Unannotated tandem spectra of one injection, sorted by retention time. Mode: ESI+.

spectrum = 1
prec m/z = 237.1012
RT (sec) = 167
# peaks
(94.0276;37)
(95.0920;37)
(98.0094;38)
(109.1097;36)
(112.8666;35)
(116.0238;39)
(117.0701;35)
(135.0797;46)
(138.0360;38)
(142.0252;46)
(143.0391;43)
(147.0301;36)
(151.0999;46)
(157.9845;36)
(158.0471;40)
(158.0671;41)
(158.0846;36)
(163.0650;36)
(163.1122;62)
(164.0831;41)
(168.0040;42)
(170.0558;38)
(173.0786;37)
(175.0988;48)
(179.9759;36)
(180.0649;38)
(192.0159;36)
(194.0537;38)
(195.9462;36)
(203.0661;36)
(208.0937;39)
(214.0088;37)
(214.9356;37)
(216.0136;37)
(219.1050;38)
(235.0925;100)

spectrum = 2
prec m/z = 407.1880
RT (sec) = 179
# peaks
(95.0512;18)
(97.0327;17)
(104.8592;18)
(113.0590;18)
(157.0828;20)
(175.0671;18)
(189.0338;21)
(194.0841;20)
(201.0942;28)
(202.1255;21)
(211.1379;25)
(215.0704;20)
(223.1290;18)
(225.1251;26)
(227.1179;19)
(236.0366;18)
(257.0584;20)
(295.0888;20)
(301.1393;18)
(317.1342;27)
(319.1181;20)
(323.0965;21)
(331.1518;19)
(335.1839;18)
(344.1550;31)
(354.2778;29)
(361.1602;18)
(369.1350;18)
(373.2006;30)
(387.1653;19)
(389.1944;60)
(390.1928;20)
(391.2142;20)
(405.1064;26)
(405.1887;100)
(405.2243;65)

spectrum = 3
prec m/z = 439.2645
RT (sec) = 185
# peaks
(91.0547;19)
(93.0691;17)
(114.1274;100)
(115.1275;27)
(132.0537;16)
(135.0804;18)
(142.0847;16)
(144.0915;16)
(154.9998;18)
(155.0841;20)
(156.1292;18)
(160.1357;20)
(169.0972;20)
(171.0202;16)
(180.1044;30)
(186.0162;18)
(186.0352;17)
(188.0793;18)
(189.1179;16)
(222.0515;18)
(225.0270;23)
(252.1278;16)
(260.1346;16)
(261.2141;20)
(274.1559;19)
(279.0577;18)
(332.1273;16)
(342.0839;22)
(343.1706;16)
(352.0195;16)
(373.1666;18)
(387.2560;20)
(421.0360;17)
(421.2230;16)
(423.0312;36)
(437.2178;36)

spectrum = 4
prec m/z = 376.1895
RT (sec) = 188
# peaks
(111.0809;49)
(119.0921;49)
(121.0635;50)
(127.0038;61)
(149.0982;55)
(165.0584;58)
(185.0916;65)
(195.1031;49)
(211.1103;51)
(216.1482;49)
(219.1399;54)
(236.0826;52)
(253.1239;48)
(258.1225;52)
(259.2780;54)
(260.0926;65)
(262.1507;48)
(270.2399;52)
(273.1449;51)
(289.1469;54)
(299.1503;61)
(300.1454;50)
(303.0874;50)
(303.1429;51)
(315.1833;78)
(317.2178;52)
(320.0811;64)
(329.1450;80)
(331.1791;100)
(333.1541;51)
(337.1398;55)
(345.1824;75)
(349.7080;50)
(352.8635;78)
(361.2265;50)
(367.1130;53)

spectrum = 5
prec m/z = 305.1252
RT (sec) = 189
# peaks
(91.0548;32)
(97.9998;34)
(109.0704;32)
(119.0619;38)
(127.0795;36)
(135.0857;39)
(137.0677;32)
(140.1439;31)
(147.1077;32)
(148.0917;34)
(152.9921;34)
(159.0761;31)
(167.0822;33)
(173.0276;36)
(173.1021;31)
(177.1345;37)
(179.0715;32)
(187.0029;33)
(215.0586;38)
(219.0166;31)
(224.0848;32)
(225.1396;32)
(226.0972;38)
(230.0886;42)
(234.0662;31)
(239.0792;32)
(239.1384;31)
(248.0393;34)
(257.1774;32)
(274.0836;34)
(275.1244;36)
(278.1610;36)
(287.1855;45)
(289.1781;33)
(299.1201;32)
(303.1613;100)

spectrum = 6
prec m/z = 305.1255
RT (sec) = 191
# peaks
(45.9374;75)
(104.0581;63)
(111.0454;60)
(122.0687;66)
(139.0770;88)
(141.0501;70)
(155.0371;75)
(156.0025;93)
(158.9996;63)
(160.9529;75)
(166.0908;58)
(167.0668;100)
(171.1167;66)
(173.1297;75)
(188.0877;58)
(189.0907;58)
(197.0793;64)
(205.1078;67)
(209.0599;72)
(211.1628;64)
(219.1079;66)
(221.1068;60)
(233.1324;87)
(235.0629;66)
(235.2979;88)
(236.2696;61)
(246.1567;76)
(248.0681;60)
(255.0595;60)
(260.0899;72)
(261.0793;61)
(269.1541;64)
(276.1236;61)
(289.1696;63)
(289.2358;60)
(291.1985;60)

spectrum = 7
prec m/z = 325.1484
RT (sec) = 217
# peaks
(97.0641;30)
(99.0790;26)
(110.0095;26)
(110.9299;23)
(139.0409;34)
(139.1136;23)
(141.0666;22)
(142.0798;28)
(145.1059;37)
(146.1097;22)
(153.0090;29)
(163.0708;26)
(165.0916;27)
(174.9855;25)
(175.0724;25)
(175.1179;25)
(177.1244;28)
(189.1285;23)
(191.0630;26)
(192.1152;24)
(209.1112;23)
(215.1399;28)
(216.0984;24)
(237.1907;30)
(246.0749;23)
(251.1252;23)
(257.0492;26)
(265.2174;29)
(266.9866;25)
(285.2750;44)
(291.1907;39)
(291.2250;23)
(292.2005;31)
(305.1911;22)
(323.1452;100)
(323.2039;23)

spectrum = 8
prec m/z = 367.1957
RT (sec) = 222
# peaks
(48.0698;4)
(103.9851;4)
(123.0813;5)
(165.0508;12)
(179.0702;5)
(179.1024;5)
(180.0263;4)
(187.0684;4)
(193.0864;6)
(195.0953;10)
(205.1196;7)
(207.0995;100)
(208.1024;10)
(221.1139;35)
(223.0948;6)
(223.1297;6)
(229.0831;4)
(235.1414;6)
(237.0746;15)
(249.1053;5)
(249.1422;5)
(265.1046;6)
(279.1233;13)
(280.1245;9)
(293.0354;4)
(317.6796;4)
(319.2080;5)
(328.1575;5)
(331.1891;5)
(332.1956;10)
(333.2043;54)
(334.2060;15)
(335.2110;5)
(349.1981;10)
(365.1909;5)
(365.2330;5)

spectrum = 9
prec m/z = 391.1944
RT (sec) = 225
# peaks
(79.9684;5)
(149.0569;13)
(150.0667;7)
(151.0360;27)
(175.0716;6)
(191.0677;100)
(192.0755;5)
(199.0704;8)
(205.0814;9)
(206.0891;6)
(235.1340;7)
(239.1077;7)
(244.1073;7)
(245.1148;25)
(246.1179;5)
(247.1283;25)
(262.1109;8)
(263.0853;19)
(264.0958;7)
(273.1451;6)
(285.1053;15)
(285.1453;10)
(303.1189;20)
(305.9944;5)
(310.2435;7)
(315.0807;7)
(325.1376;6)
(331.1522;6)
(343.1527;8)
(355.1894;13)
(356.1871;10)
(357.2072;12)
(358.2014;6)
(371.2007;6)
(389.1898;12)
(389.2256;12)

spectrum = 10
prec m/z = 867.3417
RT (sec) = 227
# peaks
(147.0399;6)
(156.9184;5)
(217.1590;5)
(218.2013;6)
(235.1236;5)
(240.9759;6)
(269.1025;6)
(284.0263;5)
(285.2014;5)
(297.0583;5)
(311.1613;6)
(323.1471;6)
(339.2335;5)
(350.9151;5)
(381.2328;5)
(395.1894;7)
(411.1666;6)
(419.0039;6)
(424.9069;5)
(435.8728;4)
(437.1912;23)
(438.2017;8)
(439.1984;5)
(445.0609;4)
(449.1553;5)
(453.0736;5)
(453.1656;100)
(454.1736;32)
(454.2348;5)
(455.1656;11)
(456.1767;7)
(475.1233;5)
(537.2017;5)
(556.1529;5)
(611.2672;5)
(650.0955;4)

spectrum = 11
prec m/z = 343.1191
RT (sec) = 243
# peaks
(91.0546;48)
(99.0842;45)
(134.9601;52)
(137.0954;43)
(141.0711;52)
(156.1341;49)
(159.1148;60)
(161.1362;50)
(167.0871;48)
(169.0065;46)
(177.0557;50)
(180.0954;52)
(191.1154;46)
(197.1349;44)
(220.1398;45)
(263.0926;54)
(264.0974;48)
(264.8677;44)
(265.1835;43)
(267.1169;45)
(276.8578;48)
(280.9357;47)
(283.1736;49)
(285.1845;46)
(287.1809;43)
(288.7513;50)
(293.0927;43)
(295.2135;55)
(307.2175;44)
(308.2055;44)
(321.1574;50)
(331.1884;50)
(339.1418;44)
(341.1570;100)
(341.2127;66)
(341.3553;49)

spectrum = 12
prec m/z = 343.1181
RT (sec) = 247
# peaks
(92.0564;69)
(129.0727;44)
(135.0112;46)
(145.0679;51)
(148.1157;50)
(151.0733;48)
(155.1016;49)
(167.0848;54)
(167.1105;58)
(171.1167;48)
(194.1235;54)
(195.1035;51)
(202.1629;52)
(213.0380;44)
(231.0435;53)
(231.1706;45)
(240.0688;58)
(242.1361;47)
(243.1529;49)
(249.0471;44)
(263.1704;49)
(264.0623;62)
(265.0042;53)
(283.1252;51)
(295.1820;45)
(299.1650;61)
(301.1671;46)
(302.1222;52)
(305.1669;57)
(308.2654;48)
(319.1758;63)
(329.1711;47)
(331.8956;48)
(341.1685;56)
(341.2113;100)
(341.2697;80)

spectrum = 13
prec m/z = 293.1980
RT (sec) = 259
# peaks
(91.0546;18)
(141.0734;15)
(145.1036;20)
(146.1026;21)
(149.0903;15)
(151.0754;16)
(153.1261;26)
(156.1414;16)
(160.1340;50)
(163.1086;23)
(165.0226;30)
(177.0862;19)
(179.0647;29)
(181.1089;15)
(193.0847;100)
(193.1593;15)
(195.1059;16)
(204.1452;16)
(205.0333;15)
(209.0939;21)
(209.1325;25)
(211.0987;16)
(218.1629;19)
(219.1590;21)
(221.9949;20)
(222.9478;17)
(237.1661;15)
(239.0610;15)
(239.2549;16)
(241.1981;15)
(253.2188;15)
(273.1834;17)
(274.1852;16)
(275.2031;48)
(277.1002;15)
(291.1923;19)

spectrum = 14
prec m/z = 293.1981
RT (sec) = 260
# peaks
(98.0272;23)
(101.9473;27)
(107.0852;28)
(131.0196;21)
(131.0948;21)
(135.1163;23)
(146.1026;24)
(147.1195;38)
(149.0953;39)
(158.9667;22)
(159.1163;24)
(160.1346;52)
(161.1344;24)
(163.1090;39)
(166.0520;25)
(177.1240;23)
(193.0825;100)
(195.0726;24)
(196.1578;21)
(199.0647;35)
(205.0020;26)
(212.0656;27)
(214.9444;24)
(225.1581;22)
(226.9684;29)
(229.0569;25)
(255.1684;21)
(264.0844;21)
(265.0522;27)
(273.1780;22)
(273.2107;41)
(274.2236;48)
(275.1954;52)
(277.2139;30)
(286.1498;21)
(291.1904;81)

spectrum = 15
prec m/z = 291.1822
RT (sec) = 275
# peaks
(115.0530;39)
(119.0837;40)
(124.1244;36)
(131.0928;45)
(133.1011;44)
(140.0426;37)
(140.1063;40)
(141.0863;39)
(144.0941;40)
(151.0758;50)
(157.0932;42)
(160.1343;90)
(161.1241;38)
(163.0121;50)
(171.1166;37)
(179.0024;36)
(185.1327;64)
(188.1096;38)
(194.0127;38)
(213.1686;39)
(220.9414;40)
(227.1879;40)
(238.1609;38)
(249.1320;42)
(249.1880;56)
(250.1067;54)
(250.1871;41)
(253.0939;83)
(255.0955;100)
(255.1781;60)
(271.1257;45)
(273.2164;59)
(289.0764;65)
(289.1319;38)
(289.1788;93)
(289.2314;56)

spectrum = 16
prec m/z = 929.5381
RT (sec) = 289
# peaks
(49.9266;5)
(211.0632;5)
(217.0838;5)
(229.0742;6)
(231.0737;5)
(247.0785;7)
(291.0422;5)
(298.1812;4)
(307.1601;7)
(308.1645;5)
(309.2058;5)
(313.1721;7)
(314.1815;8)
(315.1603;5)
(325.1677;6)
(329.1204;5)
(331.1539;8)
(332.1601;5)
(351.1801;4)
(353.1619;5)
(357.1460;100)
(358.1513;29)
(359.1468;16)
(371.1628;4)
(375.1467;7)
(457.2177;5)
(479.2458;4)
(533.2380;5)
(611.3813;7)
(638.3398;5)
(639.3821;14)
(640.3768;10)
(641.3930;9)
(643.3586;31)
(644.3651;17)
(645.3674;10)

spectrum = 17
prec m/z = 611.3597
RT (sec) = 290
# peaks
(135.0085;9)
(181.0524;8)
(199.0587;13)
(200.0654;9)
(211.0631;85)
(213.0810;8)
(229.0742;100)
(247.0832;28)
(248.0894;22)
(291.1983;14)
(292.2010;16)
(298.1358;8)
(307.1553;64)
(308.1615;16)
(323.1180;8)
(323.2110;11)
(325.1685;59)
(325.2443;8)
(326.1729;12)
(327.1734;14)
(329.1341;8)
(329.2099;8)
(331.1868;9)
(341.2052;15)
(342.1717;8)
(342.7904;8)
(343.1780;29)
(344.1753;15)
(344.2265;11)
(345.1896;8)
(353.1659;8)
(354.1729;8)
(383.1731;27)
(403.2441;9)
(479.2647;20)
(480.2669;8)

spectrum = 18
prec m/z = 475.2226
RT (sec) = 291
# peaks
(121.0633;22)
(123.0774;20)
(165.0224;19)
(197.0983;26)
(207.0957;19)
(222.9802;29)
(229.0719;25)
(247.0841;21)
(249.1051;19)
(259.0887;20)
(297.0645;23)
(297.1498;23)
(309.1980;25)
(311.8773;20)
(321.2389;21)
(331.1864;21)
(340.2306;20)
(351.1234;35)
(365.1248;21)
(367.1545;22)
(369.1486;32)
(375.1384;27)
(377.1437;19)
(387.1402;36)
(392.1593;50)
(405.1608;35)
(409.1505;32)
(410.1732;19)
(412.1752;26)
(419.2394;19)
(419.3005;21)
(428.1772;100)
(429.1775;22)
(438.2179;23)
(445.2321;23)
(473.3003;23)

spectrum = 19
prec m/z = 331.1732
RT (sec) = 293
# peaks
(123.0798;9)
(129.0681;10)
(153.1199;9)
(155.1100;14)
(159.0408;9)
(161.0258;11)
(169.0194;10)
(172.0444;12)
(187.0686;16)
(188.0803;23)
(201.1452;9)
(203.0643;10)
(203.1003;9)
(206.1270;9)
(207.0994;17)
(210.9283;11)
(213.0696;9)
(216.1091;10)
(217.0820;50)
(229.0792;100)
(230.0828;19)
(233.1229;10)
(244.1372;9)
(245.1052;9)
(246.1608;14)
(247.1310;32)
(259.1756;10)
(287.1632;38)
(288.6803;21)
(291.1946;15)
(292.1565;9)
(297.1920;11)
(301.1055;11)
(313.1723;34)
(325.1697;10)
(329.2095;15)

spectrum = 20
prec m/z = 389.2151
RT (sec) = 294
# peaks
(47.0131;8)
(88.8764;7)
(101.0031;7)
(117.0594;8)
(135.0461;7)
(157.0979;6)
(173.0247;8)
(181.0527;6)
(205.0917;7)
(207.0996;66)
(208.1020;16)
(211.0666;6)
(221.0709;7)
(230.0762;8)
(230.1909;6)
(247.1721;6)
(260.1388;10)
(280.1723;7)
(287.7208;10)
(289.1728;6)
(291.1920;25)
(292.1701;7)
(292.2023;9)
(297.1165;7)
(309.2021;100)
(310.2096;32)
(311.2086;12)
(312.1766;9)
(315.1990;10)
(325.1688;8)
(348.6891;7)
(349.1985;7)
(365.1292;9)
(369.1822;7)
(387.1697;7)
(387.2245;8)

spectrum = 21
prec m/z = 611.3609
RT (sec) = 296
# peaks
(105.0755;7)
(159.9746;7)
(164.0426;7)
(165.0765;7)
(165.9342;7)
(181.0544;14)
(183.9726;6)
(193.0535;9)
(199.0619;19)
(199.1127;8)
(211.0632;81)
(223.1204;7)
(225.8607;6)
(229.0758;75)
(230.0759;18)
(233.1201;7)
(239.1013;8)
(239.1813;7)
(245.0670;8)
(247.0823;29)
(248.0887;10)
(259.0861;9)
(262.9410;7)
(291.1972;7)
(292.2077;6)
(293.2019;8)
(307.1571;76)
(308.1625;16)
(309.2021;10)
(325.1702;100)
(326.1689;19)
(343.1797;35)
(344.1773;8)
(346.1300;6)
(424.1731;7)
(480.2732;9)

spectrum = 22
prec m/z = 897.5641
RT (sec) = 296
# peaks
(211.0634;81)
(215.0552;7)
(223.0652;17)
(227.0665;7)
(229.0740;61)
(230.0728;10)
(241.0780;12)
(247.0877;11)
(248.0853;10)
(267.7550;7)
(288.1161;7)
(307.1581;100)
(308.1615;18)
(313.1737;8)
(323.1601;8)
(325.1696;75)
(326.1702;10)
(331.1844;33)
(343.1804;40)
(344.1895;16)
(345.1656;9)
(357.1496;8)
(383.1702;17)
(384.1850;10)
(394.1658;7)
(411.2019;8)
(466.2705;7)
(477.2538;8)
(479.2652;34)
(481.2815;9)
(497.2752;7)
(575.3584;14)
(576.3754;11)
(611.3809;71)
(612.3862;32)
(617.3940;13)

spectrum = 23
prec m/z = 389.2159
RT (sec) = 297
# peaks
(106.0693;5)
(111.0789;4)
(129.0726;4)
(135.0758;5)
(146.1196;5)
(149.0910;4)
(153.0807;5)
(165.0541;4)
(165.0867;5)
(167.1001;6)
(180.1008;4)
(187.0790;4)
(207.0618;6)
(207.0986;40)
(208.0973;9)
(229.0770;12)
(232.0275;5)
(233.1855;4)
(235.1370;5)
(245.1188;4)
(247.0847;4)
(266.0384;4)
(273.1584;4)
(275.1090;4)
(284.1707;5)
(287.1373;4)
(291.1902;17)
(292.2008;4)
(305.1736;4)
(309.2034;100)
(310.2084;21)
(311.2078;9)
(331.1778;5)
(332.1933;4)
(349.1801;4)
(372.2484;5)

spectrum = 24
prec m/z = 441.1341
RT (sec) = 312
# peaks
(140.0500;99)
(140.0728;27)
(145.8523;30)
(149.0980;29)
(165.1349;28)
(177.1083;29)
(182.9021;30)
(188.0980;36)
(200.1589;31)
(203.0602;30)
(214.9208;51)
(229.0837;29)
(231.0004;28)
(243.1768;29)
(247.2217;35)
(252.0671;39)
(256.1085;38)
(257.0776;32)
(261.1208;27)
(263.0953;31)
(283.0171;30)
(314.6599;28)
(321.2388;27)
(357.1422;32)
(371.1961;28)
(372.0823;27)
(384.2025;30)
(387.1650;31)
(397.1552;33)
(405.6518;34)
(423.0353;43)
(425.0291;67)
(426.1088;31)
(436.2869;28)
(439.2281;100)
(439.2975;27)

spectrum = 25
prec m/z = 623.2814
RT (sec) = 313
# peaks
(140.9173;84)
(215.1222;72)
(220.9345;59)
(226.9532;55)
(235.1293;64)
(244.1492;55)
(253.0888;61)
(265.1005;56)
(289.1399;58)
(291.1935;58)
(307.0566;63)
(307.1559;45)
(308.0373;59)
(311.1713;55)
(317.2033;59)
(326.1657;64)
(340.1609;61)
(357.1471;45)
(359.1576;80)
(373.1735;81)
(384.1013;83)
(403.1667;95)
(420.9444;59)
(439.2476;55)
(463.2063;100)
(473.9240;70)
(494.2174;70)
(508.7230;72)
(566.2360;89)
(573.2711;59)
(602.9888;78)
(621.0469;58)
(621.4213;59)

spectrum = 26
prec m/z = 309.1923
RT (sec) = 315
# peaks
(120.0539;5)
(121.1006;5)
(139.0722;5)
(148.0889;12)
(149.0932;16)
(149.1296;5)
(152.8834;5)
(159.0808;5)
(163.1056;5)
(167.1049;5)
(177.1243;8)
(179.0663;16)
(180.0684;5)
(188.9150;5)
(195.0933;5)
(198.1418;5)
(205.1300;5)
(207.0987;100)
(208.1011;15)
(209.1504;5)
(227.0611;5)
(233.1882;5)
(235.1283;8)
(236.1680;6)
(248.1269;5)
(268.2218;7)
(275.1935;11)
(279.1103;5)
(279.9321;5)
(282.2367;5)
(291.1917;8)
(293.1468;5)
(304.8567;5)
(307.1552;5)
(307.1822;8)
(307.2217;21)

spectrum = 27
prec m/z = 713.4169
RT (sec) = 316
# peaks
(188.0791;91)
(199.9839;83)
(237.1080;80)
(275.0856;91)
(276.1097;87)
(304.2248;85)
(307.1650;89)
(330.1894;76)
(332.1740;76)
(333.0778;78)
(333.1977;85)
(349.1685;87)
(355.2151;80)
(356.1271;85)
(358.1542;83)
(371.1564;67)
(381.8117;85)
(383.1661;76)
(392.1940;78)
(437.3107;83)
(480.2708;83)
(505.2060;80)
(517.3057;78)
(536.2513;80)
(573.1144;80)
(649.4304;96)
(672.9793;100)
(697.2051;87)
(711.3113;76)

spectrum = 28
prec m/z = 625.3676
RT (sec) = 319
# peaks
(135.0362;38)
(149.0932;48)
(175.1539;42)
(185.0779;46)
(198.1362;36)
(200.0259;42)
(215.0959;42)
(256.1277;41)
(257.1607;34)
(263.1249;45)
(268.9672;34)
(276.1293;40)
(283.0473;42)
(287.1400;36)
(289.0417;34)
(301.1742;37)
(309.1945;42)
(315.1879;40)
(331.1929;45)
(333.2115;35)
(337.1651;52)
(339.2072;34)
(351.1907;44)
(353.1511;39)
(357.2038;40)
(370.1120;40)
(371.1579;35)
(393.1164;47)
(466.0890;37)
(467.1122;36)
(550.1375;35)
(555.6357;40)
(587.7948;40)
(622.3520;36)
(622.9628;45)
(623.3062;100)

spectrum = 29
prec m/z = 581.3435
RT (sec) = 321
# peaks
(166.0955;85)
(180.1540;58)
(181.0499;74)
(183.0988;56)
(211.0669;56)
(215.0903;70)
(261.1012;53)
(265.1396;86)
(267.9403;55)
(271.1454;58)
(279.1338;59)
(288.1089;82)
(291.0891;62)
(300.1667;62)
(309.2070;45)
(313.1229;70)
(313.1687;58)
(317.1397;67)
(320.2234;73)
(324.1456;56)
(331.1700;65)
(337.2494;61)
(358.8625;70)
(368.2653;70)
(371.1429;58)
(457.1233;100)
(465.8402;68)
(535.8043;68)
(543.3904;53)
(553.7660;86)

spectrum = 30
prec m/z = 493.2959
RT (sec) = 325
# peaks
(50.0546;55)
(94.0760;82)
(112.0754;66)
(131.8800;55)
(181.0449;61)
(188.9675;78)
(193.8795;65)
(200.1053;63)
(202.9757;58)
(238.2282;59)
(244.1405;66)
(247.1317;70)
(248.2969;58)
(265.0820;74)
(277.0700;61)
(278.1211;61)
(283.7013;73)
(294.1570;65)
(307.9298;59)
(313.1693;58)
(332.9185;57)
(336.1873;63)
(337.9996;55)
(340.1691;59)
(340.6721;70)
(348.1992;68)
(365.1068;76)
(365.1411;61)
(385.1678;55)
(400.1484;61)
(401.1722;100)
(423.0018;61)
(426.1511;99)
(450.2444;58)
(477.1975;59)
(491.2148;62)

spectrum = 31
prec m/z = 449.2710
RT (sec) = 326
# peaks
(136.0814;73)
(171.0618;100)
(173.1032;55)
(185.0159;65)
(215.1809;55)
(221.1153;57)
(234.1450;49)
(235.1279;62)
(239.0919;52)
(248.0991;49)
(272.0016;52)
(285.0736;51)
(290.0717;54)
(291.1369;57)
(297.1782;49)
(304.1382;51)
(305.2290;68)
(307.1487;56)
(310.7682;51)
(310.8805;56)
(319.6861;56)
(332.1525;52)
(360.1458;62)
(363.0900;56)
(366.1377;52)
(367.2199;61)
(371.1738;85)
(373.1810;54)
(383.1542;54)
(405.1637;55)
(407.2293;51)
(411.2633;50)
(412.0183;60)
(419.1730;78)
(428.1862;62)
(443.2055;60)

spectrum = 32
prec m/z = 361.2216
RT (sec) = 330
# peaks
(131.0928;31)
(136.9023;46)
(140.0521;31)
(150.0355;30)
(158.9695;44)
(163.0248;29)
(167.1389;40)
(168.0406;38)
(172.9884;28)
(184.0376;37)
(188.0618;40)
(191.0760;31)
(193.0658;39)
(194.0681;31)
(208.0626;32)
(212.9190;33)
(216.0401;32)
(221.1275;28)
(225.0541;32)
(250.1758;37)
(257.0658;31)
(263.1963;33)
(268.1169;27)
(271.2281;27)
(274.1562;29)
(280.2261;31)
(305.1704;37)
(320.1245;30)
(323.1258;41)
(341.0692;28)
(342.0617;100)
(343.0678;29)
(344.0642;29)
(359.0833;28)
(359.1752;27)
(359.2242;56)

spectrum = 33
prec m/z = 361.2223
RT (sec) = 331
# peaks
(119.8493;28)
(139.0201;34)
(140.0517;35)
(148.0360;29)
(149.0718;36)
(151.0709;26)
(158.9670;42)
(164.0657;28)
(191.0772;53)
(191.9971;30)
(192.0633;31)
(195.0702;31)
(211.0414;28)
(226.9474;28)
(228.0194;26)
(228.1727;29)
(231.0980;26)
(232.0671;37)
(241.1183;27)
(259.2051;32)
(264.1722;28)
(272.8594;28)
(275.1621;43)
(281.1679;26)
(283.2090;45)
(302.0496;26)
(303.1608;28)
(307.1552;31)
(318.2067;30)
(318.2366;26)
(319.2243;28)
(327.2135;34)
(330.2082;32)
(340.9920;27)
(342.0699;100)
(344.0626;30)

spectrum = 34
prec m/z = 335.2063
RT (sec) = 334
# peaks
(120.1326;8)
(135.0793;32)
(137.0955;6)
(149.1226;7)
(153.0806;8)
(165.0491;7)
(177.0875;7)
(179.1006;6)
(197.1014;7)
(199.0592;6)
(205.0871;15)
(205.1275;8)
(206.1264;100)
(207.1325;17)
(215.1605;6)
(217.0182;7)
(223.0948;7)
(225.1194;7)
(235.1330;15)
(247.1314;16)
(249.1849;7)
(251.1555;6)
(258.2782;16)
(266.0777;6)
(271.2027;6)
(276.1695;7)
(277.2155;10)
(295.2226;7)
(299.1990;11)
(309.1006;8)
(316.2122;7)
(316.6866;7)
(319.2345;6)
(333.2044;8)
(333.2742;12)
(333.3105;6)

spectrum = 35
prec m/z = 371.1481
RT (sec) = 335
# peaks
(128.8375;60)
(137.1375;54)
(139.0270;63)
(144.0724;73)
(155.1064;60)
(156.1391;55)
(158.9794;50)
(179.0368;58)
(191.1100;51)
(205.0335;60)
(215.0283;56)
(220.9379;61)
(233.0927;52)
(239.1702;52)
(249.1065;55)
(264.9650;50)
(273.9253;52)
(283.8822;55)
(291.1946;100)
(293.2044;76)
(303.9927;58)
(309.1847;50)
(309.9130;58)
(313.1692;54)
(327.2054;89)
(328.2006;85)
(331.0836;49)
(331.1835;49)
(334.1432;50)
(339.1273;55)
(340.3672;63)
(345.2114;70)
(354.1511;50)
(366.8618;55)
(369.2125;82)
(369.3436;81)

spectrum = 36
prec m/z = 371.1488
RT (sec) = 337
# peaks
(140.0567;45)
(147.9802;57)
(153.1349;44)
(174.1313;47)
(181.0663;76)
(195.0587;47)
(204.1824;55)
(208.0653;46)
(218.8398;45)
(241.1150;71)
(259.8586;70)
(291.1847;57)
(293.2054;52)
(295.1954;45)
(307.2108;50)
(315.1798;70)
(328.2003;94)
(337.1330;54)
(344.1963;64)
(345.2101;100)
(347.2120;49)
(357.1423;65)
(368.2201;55)
(369.2134;47)
(369.2901;40)
(369.3360;47)

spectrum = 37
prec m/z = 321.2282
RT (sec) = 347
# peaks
(113.0972;10)
(121.1073;13)
(126.9491;12)
(131.0886;12)
(143.0850;13)
(147.1146;10)
(149.0986;10)
(151.1146;13)
(153.1691;11)
(155.0839;10)
(156.8111;12)
(162.1338;10)
(163.1104;17)
(167.1076;11)
(173.1293;27)
(177.1297;11)
(178.0925;10)
(179.0845;11)
(189.0438;11)
(205.1217;10)
(207.0984;100)
(208.1031;10)
(210.0706;11)
(218.1306;12)
(220.1378;10)
(223.1727;11)
(227.9498;10)
(235.1335;10)
(235.1631;12)
(239.0641;11)
(243.2796;10)
(279.1072;20)
(301.2145;30)
(302.2136;22)
(303.2303;27)
(319.2253;29)

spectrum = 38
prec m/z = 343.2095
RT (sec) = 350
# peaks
(105.0754;27)
(141.1303;23)
(151.0731;36)
(151.1514;33)
(157.1029;33)
(159.1160;24)
(163.0726;53)
(175.1095;30)
(176.1275;26)
(179.9405;26)
(190.1619;25)
(215.0642;28)
(217.0827;26)
(223.1025;23)
(229.0827;25)
(233.0318;24)
(238.0223;27)
(240.2271;26)
(243.9041;31)
(245.1052;26)
(263.1378;24)
(264.1312;28)
(270.1079;30)
(277.1924;27)
(287.9572;27)
(304.1765;28)
(304.2320;26)
(309.9058;29)
(317.1861;26)
(319.2060;27)
(325.2117;100)
(326.2037;30)
(327.1914;29)
(331.1523;26)
(340.3670;28)
(341.2104;59)

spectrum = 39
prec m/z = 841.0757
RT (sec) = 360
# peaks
(254.7349;4)
(263.1188;14)
(275.1582;3)
(285.1025;20)
(285.1575;3)
(286.1047;6)
(305.1698;3)
(318.0549;4)
(327.2200;3)
(343.2252;3)
(359.0917;4)
(371.1707;4)
(373.3162;4)
(395.0690;20)
(396.0782;7)
(397.0689;20)
(398.0681;7)
(399.0688;8)
(426.1382;4)
(430.9656;4)
(431.0479;100)
(432.0505;20)
(432.9229;3)
(433.0464;84)
(433.1434;3)
(434.0485;23)
(435.0424;25)
(436.0413;9)
(436.2502;3)
(446.1360;3)
(472.0980;4)
(544.1517;3)
(720.5500;3)
(767.0364;3)
(787.4869;4)
(798.2291;3)

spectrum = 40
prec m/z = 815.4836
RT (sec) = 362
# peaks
(133.9792;62)
(204.8794;68)
(230.0066;70)
(251.0290;81)
(251.0605;79)
(286.1093;60)
(287.0526;75)
(288.0515;65)
(305.9072;59)
(306.1613;70)
(318.2075;68)
(319.1951;63)
(371.2158;59)
(372.1745;56)
(390.2298;63)
(399.0737;60)
(403.2150;65)
(407.2331;65)
(411.2208;76)
(411.2509;65)
(413.2106;62)
(413.2672;81)
(433.0327;63)
(479.1115;83)
(479.2378;59)
(508.0638;60)
(590.2103;62)
(592.8433;59)
(658.7189;60)
(699.4191;67)
(711.3750;57)
(729.4041;70)
(791.4680;68)
(796.0432;100)
(800.9131;57)
(811.5669;63)

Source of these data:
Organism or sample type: Cyanobacteria
Instrument: maXis
Study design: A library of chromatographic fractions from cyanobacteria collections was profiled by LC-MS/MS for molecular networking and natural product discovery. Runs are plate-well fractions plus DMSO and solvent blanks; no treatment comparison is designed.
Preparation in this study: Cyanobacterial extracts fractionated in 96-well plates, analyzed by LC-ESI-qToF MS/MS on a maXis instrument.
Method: LC-ESI-qToF MS/MS, maXis
Project: Cyanobacteria
Accession: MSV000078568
